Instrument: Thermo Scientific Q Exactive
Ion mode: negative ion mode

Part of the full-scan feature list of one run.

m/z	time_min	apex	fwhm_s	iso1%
158.939	15.81	6.3e5	6	-
156.990	15.83	1.3e6	45	-
140.964	15.97	1.3e6	5	5
141.070	15.98	1.4e6	4	5
123.902	15.99	6.2e5	62	-
114.936	16.02	8.4e5	131	-
140.963	16.06	1.1e6	4	-
141.070	16.09	1.1e6	5	3
140.963	16.13	7.8e5	4	-
140.963	16.18	7.3e5	4	-
141.070	16.18	6.4e5	7	-
141.070	16.27	5.8e5	2	-
239.016	16.38	6.0e5	69	7
131.082	17.59	2.5e6	36	6
186.124	17.59	1.1e6	28	9
173.104	17.65	8.7e6	36	-
154.062	17.65	1.4e6	113	7
174.107	17.69	6.1e5	34	-
145.098	17.73	1.7e7	33	7
